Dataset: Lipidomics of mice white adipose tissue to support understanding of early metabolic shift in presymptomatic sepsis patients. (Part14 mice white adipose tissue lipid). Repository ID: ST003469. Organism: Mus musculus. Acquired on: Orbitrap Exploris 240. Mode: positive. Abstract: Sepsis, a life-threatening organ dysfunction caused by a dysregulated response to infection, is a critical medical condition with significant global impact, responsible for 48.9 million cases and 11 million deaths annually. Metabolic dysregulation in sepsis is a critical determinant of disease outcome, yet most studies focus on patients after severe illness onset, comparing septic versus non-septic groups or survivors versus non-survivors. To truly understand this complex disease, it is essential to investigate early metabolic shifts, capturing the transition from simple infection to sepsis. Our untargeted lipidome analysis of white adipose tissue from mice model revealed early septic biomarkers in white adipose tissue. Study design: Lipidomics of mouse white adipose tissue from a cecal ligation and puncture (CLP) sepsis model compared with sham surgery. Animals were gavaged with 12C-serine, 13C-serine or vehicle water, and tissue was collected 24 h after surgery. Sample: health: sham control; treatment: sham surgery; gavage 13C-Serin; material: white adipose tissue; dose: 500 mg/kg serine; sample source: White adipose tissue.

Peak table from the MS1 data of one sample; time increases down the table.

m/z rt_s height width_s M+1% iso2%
443.163 182 3.5e5 3 - -
425.152 182 3.2e5 3 - -
704.189 182 3.2e5 3 - -
282.905 183 3.5e5 5 - -
671.134 185 7.1e5 3 - -
684.257 185 4.2e5 4 - -
637.467 185 3.6e5 4 86 -
778.211 185 3.5e5 4 58 56
688.161 185 1.0e6 4 68 49
672.135 185 5.3e5 3 - -
673.134 185 4.3e5 3 33 -
798.700 186 9.5e5 2 52 -
770.668 186 8.7e5 2 45 -
373.081 186 4.0e5 3 - -
764.159 187 1.2e6 3 63 60
401.341 187 7.9e5 3 34 -
319.263 187 3.4e5 3 - -
502.410 187 6.5e5 7 36 -
517.345 187 6.3e5 4 39 -
453.253 187 4.6e5 6 - -
345.206 187 4.2e5 4 - -
548.431 187 3.4e5 3 - -
741.640 188 3.1e6 5 - -
769.574 188 2.9e6 5 45 11
341.305 188 2.8e6 4 25 -
741.584 188 1.5e6 4 46 13
475.342 188 1.2e6 3 35 -
497.324 188 1.2e6 3 38 -
507.366 188 7.6e5 5 32 -
370.368 188 5.9e5 4 20 -
785.548 188 5.4e5 5 37 -
791.548 189 3.6e6 3 42 37
359.316 189 2.9e6 4 24 -
818.566 189 2.7e6 3 53 15
770.535 189 2.7e6 4 51 14
741.093 189 2.3e6 3 14 -
1121.866 189 2.2e6 3 63 27
397.272 189 1.9e6 3 22 -
1037.827 189 1.0e6 4 61 29
785.599 189 9.9e5 4 63 33
853.539 189 9.3e5 4 47 14
984.210 189 9.2e5 3 60 -
763.053 189 8.0e5 3 - -
768.578 189 6.5e5 5 - -
376.342 189 5.9e5 4 - -
760.647 189 5.6e5 5 46 -
1149.856 189 5.5e5 3 72 -
460.259 189 5.4e5 3 - -
840.159 189 5.2e5 4 59 51
740.092 189 5.1e5 3 - -
549.455 189 5.1e5 3 88 -
805.057 189 4.7e5 3 59 -
565.430 189 4.4e5 3 - -
1120.868 189 4.3e5 3 - -
744.585 189 4.0e5 3 91 -
854.488 189 3.9e5 5 71 -
923.739 189 3.5e5 3 - -
762.569 189 9.3e5 6 - -
503.329 189 9.1e5 3 28 -
694.483 189 9.0e5 5 54 13
427.290 189 8.2e5 5 30 -
525.310 189 4.4e5 3 - -
1090.739 189 3.9e5 5 75 -
371.240 190 7.8e5 7 25 -
765.609 190 4.2e5 6 - -
679.518 190 3.5e5 5 46 -
690.140 191 2.2e6 4 63 47
423.326 191 1.1e6 3 29 -
511.256 191 7.5e5 7 25 -
533.381 191 6.4e5 6 33 -
463.319 191 5.4e5 3 - -
396.232 191 5.0e5 5 - -
718.502 191 3.7e5 6 - -
331.248 191 3.3e5 9 - -
597.115 191 8.5e5 3 59 42
528.428 191 7.4e5 4 31 -
336.326 191 3.9e5 3 - -
770.668 192 8.5e5 3 - -
798.699 192 6.9e5 3 - -
716.401 192 5.8e5 4 54 24
783.661 192 3.7e5 3 56 -
593.158 193 2.6e6 5 51 35
772.463 193 8.3e5 3 59 21
642.175 193 5.9e5 4 - -
579.106 193 5.4e5 7 46 -
550.235 193 4.3e6 3 54 30
564.251 193 9.8e5 3 49 36
543.133 193 5.0e5 3 - -
549.416 193 4.6e5 3 51 -
379.282 193 4.5e5 3 - -
429.089 194 4.4e6 4 44 24
658.203 194 2.8e6 3 58 42
505.178 194 2.1e6 4 45 31
449.116 194 2.0e6 3 24 -
635.129 194 1.7e6 3 58 47
686.235 194 1.3e6 3 54 40
672.218 194 1.3e6 3 66 41
651.101 194 8.4e5 3 39 36
359.029 194 6.1e5 5 - -
482.405 194 3.6e5 31 - -
391.284 195 1.2e6 4 27 -
464.373 195 9.9e5 3 31 -
523.097 195 8.1e5 3 45 28
595.134 195 7.0e5 3 - -
413.266 195 6.6e5 5 - -
596.135 195 4.6e5 3 43 -
450.358 195 4.4e5 3 - -
447.099 195 3.2e6 5 34 23
575.105 195 1.2e6 5 60 37
537.148 195 1.1e6 5 - -
415.037 195 9.2e5 5 38 29
538.149 195 6.2e5 5 52 -
436.342 195 3.7e5 4 - -
582.207 196 1.7e6 5 50 31
559.131 196 1.4e6 4 45 34
596.223 196 8.9e5 5 54 32
503.107 196 3.2e6 5 49 31
524.130 196 2.0e6 4 45 30
778.211 196 2.0e6 4 59 46
507.103 196 1.3e6 4 49 27
431.068 196 6.4e5 6 38 22
611.168 197 3.3e6 4 52 42
521.118 197 3.0e6 4 51 37
656.226 197 1.9e6 5 61 30
631.195 197 1.7e6 7 39 12
568.192 197 1.7e6 4 48 38
684.257 197 5.5e5 4 60 -
634.150 197 4.3e5 3 - -
744.467 197 4.1e5 3 38 -
672.242 197 3.4e5 3 - -
649.124 198 6.3e5 5 53 42
633.149 198 5.4e5 5 - -
688.161 198 8.0e5 5 55 42
430.389 199 3.6e6 5 31 -
763.606 199 2.9e6 3 56 15
388.342 199 2.6e6 3 27 -
295.263 199 6.3e5 3 28 -
764.159 199 5.2e5 5 56 54
402.358 199 5.0e5 3 27 -
301.237 199 4.6e5 3 - -
241.180 200 3.1e6 3 14 -
593.158 200 2.7e6 3 57 39
840.158 200 1.3e6 3 72 63
414.358 200 9.6e5 3 19 -
529.344 200 7.4e5 3 35 -
263.237 200 5.2e5 4 20 -
896.221 200 3.5e5 4 84 70
690.138 200 6.1e5 3 51 46
602.432 200 5.6e5 4 41 -
588.447 202 7.7e5 3 39 -
593.402 202 4.7e5 3 35 -
644.512 202 3.3e5 3 50 -
452.446 204 2.0e6 4 34 7
778.211 204 8.5e5 5 - -
780.210 204 5.5e5 5 47 -
340.285 205 5.8e5 4 42 -
707.593 205 5.2e5 4 42 -
679.562 205 4.1e5 4 43 -
297.082 206 3.6e6 4 - -
355.070 206 2.5e6 4 30 15
299.062 206 1.7e6 5 17 11
461.151 206 9.6e5 3 38 -
506.209 206 7.8e5 3 42 20
298.082 206 7.2e5 4 - -
281.051 206 5.6e5 5 17 13
499.107 206 4.3e5 4 39 36
239.095 206 4.0e5 3 - -
299.078 206 3.9e5 4 15 -
221.084 206 3.6e5 4 - -
656.226 206 3.9e6 5 60 -
431.068 206 3.1e6 3 34 26
684.257 206 8.7e5 4 57 -
649.124 206 8.7e5 4 55 -
447.099 206 4.8e5 3 42 24
634.149 206 4.4e5 3 - -
593.158 207 3.6e6 3 55 -
521.118 207 2.9e6 4 - -
635.128 207 2.9e6 4 57 45
651.102 207 2.2e6 4 55 48
522.118 207 1.6e6 4 - -
611.168 207 1.4e6 3 - -
670.242 207 1.3e6 5 58 -
612.167 207 1.0e6 4 51 21
429.089 207 9.8e5 3 41 26
523.117 207 9.6e5 4 27 -
523.096 207 8.2e5 4 42 46
503.107 207 5.7e5 4 45 31
563.074 207 4.2e5 4 43 43
744.468 207 3.5e5 3 51 -
579.106 207 3.5e5 5 60 -
800.530 207 3.3e5 3 44 -
595.135 208 4.1e6 4 56 45
672.219 208 2.7e6 4 58 46
686.234 208 1.1e6 4 59 44
756.504 208 5.7e5 3 52 17
640.231 208 4.0e5 3 63 -
788.551 208 3.7e5 3 47 -
812.567 208 5.4e5 3 57 -
512.467 211 1.3e6 4 35 7
558.406 211 6.6e5 4 38 -
